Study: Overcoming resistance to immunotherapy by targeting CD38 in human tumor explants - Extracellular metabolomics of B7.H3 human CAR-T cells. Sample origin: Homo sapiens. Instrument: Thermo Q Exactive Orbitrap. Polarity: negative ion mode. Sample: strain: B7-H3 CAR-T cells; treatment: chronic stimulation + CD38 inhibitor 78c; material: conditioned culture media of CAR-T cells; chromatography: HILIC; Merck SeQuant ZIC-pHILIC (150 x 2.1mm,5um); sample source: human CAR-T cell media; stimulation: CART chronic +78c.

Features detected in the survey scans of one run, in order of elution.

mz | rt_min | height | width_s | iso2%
419.110 | 8.88 | 2.7e5 | 7 | -
465.105 | 8.88 | 2.4e5 | 8 | -
394.079 | 8.88 | 2.4e5 | 5 | -
182.082 | 8.88 | 1.5e5 | 6 | -
334.125 | 8.89 | 7.1e5 | 25 | -
112.040 | 8.89 | 6.2e5 | 47 | -
366.072 | 8.89 | 5.5e5 | 9 | -
155.035 | 8.89 | 2.8e5 | 28 | -
111.020 | 8.89 | 2.3e5 | 9 | -
99.008 | 8.91 | 1.2e6 | 17 | -
256.095 | 8.91 | 7.9e5 | 9 | -
292.084 | 8.91 | 5.8e5 | 9 | -
176.056 | 8.91 | 3.9e5 | 14 | -
348.074 | 8.91 | 3.8e5 | 17 | -
316.115 | 8.91 | 2.9e5 | 10 | -
116.972 | 8.91 | 2.9e5 | 9 | -
131.090 | 8.91 | 1.9e5 | 20 | -
383.099 | 8.93 | 1.6e6 | 10 | -
337.105 | 8.93 | 1.1e6 | 9 | -
164.071 | 8.93 | 7.6e5 | 21 | -
176.044 | 8.93 | 6.8e5 | 8 | -
391.087 | 8.93 | 6.1e5 | 18 | -
176.071 | 8.93 | 6.0e5 | 36 | -
387.060 | 8.93 | 5.4e5 | 11 | -
164.983 | 8.93 | 4.6e5 | 8 | -
157.123 | 8.93 | 4.2e5 | 9 | -
72.993 | 8.93 | 3.9e5 | 13 | -
543.142 | 8.93 | 2.7e5 | 14 | -
188.020 | 8.93 | 2.5e5 | 8 | -
139.051 | 8.93 | 2.4e5 | 26 | -
310.125 | 8.95 | 1.5e6 | 10 | -
309.062 | 8.95 | 1.0e6 | 9 | -
165.049 | 8.95 | 9.1e5 | 11 | -
335.042 | 8.95 | 7.2e5 | 8 | -
165.029 | 8.95 | 5.8e5 | 8 | -
162.077 | 8.95 | 5.5e5 | 14 | -
336.062 | 8.95 | 5.3e5 | 9 | -
328.116 | 8.95 | 4.6e5 | 13 | -
436.158 | 8.95 | 4.0e5 | 8 | -
88.274 | 8.95 | 3.5e5 | 9 | -
188.009 | 8.95 | 3.3e5 | 10 | -
308.066 | 8.95 | 3.3e5 | 9 | -
281.150 | 8.95 | 2.8e5 | 10 | -
393.084 | 8.95 | 2.4e5 | 7 | -
222.998 | 8.97 | 8.9e5 | 9 | -
371.099 | 8.97 | 6.1e5 | 10 | -
456.066 | 8.97 | 5.4e5 | 11 | -
111.008 | 8.97 | 5.2e5 | 8 | -
112.051 | 8.97 | 5.2e5 | 22 | -
336.109 | 8.97 | 3.8e5 | 10 | -
345.994 | 8.97 | 3.8e5 | 10 | -
368.088 | 8.97 | 3.7e5 | 6 | -
535.039 | 8.97 | 3.7e5 | 13 | -
364.056 | 8.97 | 3.7e5 | 13 | -
224.995 | 8.97 | 3.2e5 | 6 | -
80.965 | 8.97 | 3.1e5 | 89 | -
140.035 | 8.97 | 2.6e5 | 29 | -
489.249 | 8.97 | 2.5e5 | 8 | -
164.083 | 8.97 | 2.4e5 | 14 | -
116.983 | 8.97 | 2.4e5 | 17 | -
91.740 | 8.97 | 1.9e5 | 26 | -
84.770 | 8.97 | 1.6e5 | 7 | -
75.008 | 8.99 | 1.6e6 | 32 | -
346.991 | 8.99 | 1.4e6 | 11 | -
457.062 | 8.99 | 1.2e6 | 10 | -
431.066 | 8.99 | 1.2e6 | 9 | -
268.017 | 8.99 | 1.2e6 | 9 | -
345.104 | 8.99 | 1.1e6 | 14 | -
526.125 | 8.99 | 8.0e5 | 8 | -
187.022 | 8.99 | 8.0e5 | 9 | -
92.047 | 8.99 | 7.1e5 | 10 | -
249.024 | 8.99 | 7.0e5 | 18 | -
448.080 | 8.99 | 6.5e5 | 11 | -
331.088 | 8.99 | 6.4e5 | 7 | -
191.036 | 8.99 | 5.3e5 | 9 | -
229.082 | 8.99 | 3.7e5 | 24 | -
343.041 | 8.99 | 3.1e5 | 13 | -
86.033 | 8.99 | 3.0e5 | 18 | -
117.036 | 8.99 | 2.7e5 | 22 | -
430.070 | 8.99 | 2.5e5 | 10 | -
379.086 | 8.99 | 2.3e5 | 13 | -
307.047 | 8.99 | 1.9e5 | 7 | -
532.155 | 9.01 | 1.4e6 | 13 | -
91.040 | 9.01 | 8.6e5 | 119 | -
365.002 | 9.01 | 5.4e5 | 10 | -
268.103 | 9.01 | 4.5e5 | 13 | -
443.047 | 9.01 | 4.3e5 | 6 | -
423.081 | 9.01 | 3.5e5 | 8 | -
539.144 | 9.01 | 3.2e5 | 14 | -
307.114 | 9.03 | 1.4e6 | 11 | -
227.115 | 9.03 | 7.1e5 | 10 | -
212.053 | 9.03 | 4.8e5 | 9 | -
165.096 | 9.03 | 4.2e5 | 11 | -
381.084 | 9.03 | 3.9e5 | 13 | -
103.040 | 9.03 | 2.0e5 | 41 | -
211.082 | 9.03 | 2.0e5 | 10 | -
169.061 | 9.03 | 1.6e5 | 13 | -
155.993 | 9.05 | 6.9e5 | 9 | -
225.061 | 9.05 | 4.2e5 | 17 | -
137.024 | 9.05 | 3.5e5 | 13 | -
172.061 | 9.05 | 3.5e5 | 18 | -
215.116 | 9.05 | 3.1e5 | 8 | -
282.065 | 9.05 | 2.5e5 | 15 | -
362.089 | 9.05 | 2.5e5 | 15 | -
184.061 | 9.05 | 2.1e5 | 22 | -
246.061 | 9.05 | 2.0e5 | 26 | -
256.236 | 9.05 | 2.0e5 | 89 | -
405.080 | 9.05 | 1.6e5 | 9 | -
311.037 | 9.07 | 1.1e6 | 16 | -
317.024 | 9.07 | 9.5e5 | 10 | -
234.061 | 9.07 | 2.4e5 | 13 | -
158.046 | 9.07 | 2.3e5 | 15 | -
162.056 | 9.07 | 2.0e5 | 21 | -
110.072 | 9.07 | 1.5e5 | 14 | -
141.017 | 9.09 | 1.2e6 | 15 | -
115.040 | 9.09 | 9.8e5 | 31 | -
293.051 | 9.09 | 6.1e5 | 33 | -
221.012 | 9.09 | 4.3e5 | 20 | -
462.096 | 9.09 | 3.4e5 | 13 | -
165.019 | 9.09 | 3.4e5 | 21 | -
115.076 | 9.09 | 3.2e5 | 535 | -
464.095 | 9.09 | 2.7e5 | 8 | -
107.035 | 9.09 | 2.3e5 | 21 | -
189.076 | 9.09 | 1.9e5 | 11 | -
207.050 | 9.09 | 1.9e5 | 7 | -
163.061 | 9.09 | 1.9e5 | 7 | -
117.055 | 9.09 | 1.8e5 | 11 | -
193.035 | 9.09 | 1.7e5 | 6 | -
453.104 | 9.09 | 1.5e5 | 10 | -
95.980 | 9.10 | 1.3e6 | 202 | -
235.045 | 9.10 | 1.2e6 | 30 | -
73.029 | 9.10 | 1.2e6 | 18 | -
215.021 | 9.10 | 1.1e6 | 10 | -
269.087 | 9.10 | 1.0e6 | 23 | -
118.980 | 9.10 | 9.1e5 | 18 | -
153.016 | 9.10 | 8.9e5 | 13 | -
331.047 | 9.10 | 8.7e5 | 15 | -
96.977 | 9.10 | 8.5e5 | 71 | -
194.045 | 9.10 | 7.3e5 | 10 | -
72.993 | 9.10 | 7.0e5 | 13 | -
148.991 | 9.10 | 6.0e5 | 20 | -
385.115 | 9.10 | 5.9e5 | 18 | -
335.061 | 9.10 | 5.0e5 | 16 | -
381.101 | 9.10 | 4.4e5 | 11 | -
126.027 | 9.10 | 4.0e5 | 28 | -
239.022 | 9.10 | 3.9e5 | 20 | -
127.040 | 9.10 | 3.7e5 | 29 | -
204.056 | 9.10 | 3.4e5 | 26 | -
127.020 | 9.10 | 3.1e5 | 6 | -
210.931 | 9.10 | 2.8e5 | 10 | -
81.034 | 9.10 | 2.6e5 | 15 | -
216.051 | 9.10 | 2.5e5 | 14 | -
511.110 | 9.10 | 2.4e5 | 10 | -
591.131 | 9.10 | 1.9e5 | 5 | -
248.077 | 9.10 | 1.8e5 | 8 | -
407.083 | 9.10 | 1.8e5 | 11 | -
141.004 | 9.10 | 1.7e5 | 7 | -
249.061 | 9.10 | 1.5e5 | 10 | -
444.086 | 9.12 | 6.2e5 | 10 | -
265.056 | 9.12 | 6.0e5 | 14 | -
278.981 | 9.12 | 5.1e5 | 11 | -
395.099 | 9.12 | 5.0e5 | 14 | -
435.077 | 9.12 | 4.8e5 | 16 | -
307.083 | 9.12 | 4.3e5 | 10 | -
284.031 | 9.12 | 3.9e5 | 13 | -
120.038 | 9.12 | 3.3e5 | 25 | -
330.051 | 9.12 | 3.0e5 | 25 | -
377.072 | 9.12 | 3.0e5 | 14 | -
277.032 | 9.12 | 2.9e5 | 21 | -
116.928 | 9.12 | 2.9e5 | 11 | -
151.051 | 9.12 | 2.6e5 | 14 | -
247.063 | 9.12 | 2.2e5 | 6 | -
171.066 | 9.12 | 1.7e5 | 15 | -
205.052 | 9.14 | 1.3e6 | 34 | -
463.092 | 9.14 | 1.1e6 | 10 | -
242.051 | 9.14 | 6.8e5 | 14 | -
151.984 | 9.14 | 5.7e5 | 16 | -
470.082 | 9.14 | 4.2e5 | 15 | -
735.220 | 9.14 | 2.5e5 | 9 | -
401.075 | 9.14 | 2.4e5 | 8 | -
189.051 | 9.14 | 2.4e5 | 20 | -
263.040 | 9.14 | 2.4e5 | 14 | -
285.033 | 9.14 | 1.7e5 | 11 | -
205.035 | 9.14 | 1.7e5 | 14 | -
157.050 | 9.14 | 1.7e5 | 38 | -
423.094 | 9.14 | 1.5e5 | 9 | -
97.029 | 9.16 | 1.5e6 | 26 | -
110.024 | 9.16 | 4.1e5 | 43 | -
395.083 | 9.16 | 4.1e5 | 13 | -
187.041 | 9.16 | 3.3e5 | 34 | -
351.110 | 9.16 | 2.6e5 | 14 | -
91.778 | 9.16 | 2.0e5 | 13 | -
206.030 | 9.16 | 1.8e5 | 9 | -
199.061 | 9.16 | 1.7e5 | 14 | -
176.038 | 9.16 | 1.7e5 | 13 | -
279.052 | 9.16 | 1.6e5 | 6 | -
181.050 | 9.16 | 1.5e5 | 14 | -
239.064 | 9.18 | 9.2e5 | 10 | -
360.010 | 9.18 | 8.5e5 | 13 | -
321.079 | 9.18 | 6.9e5 | 22 | -
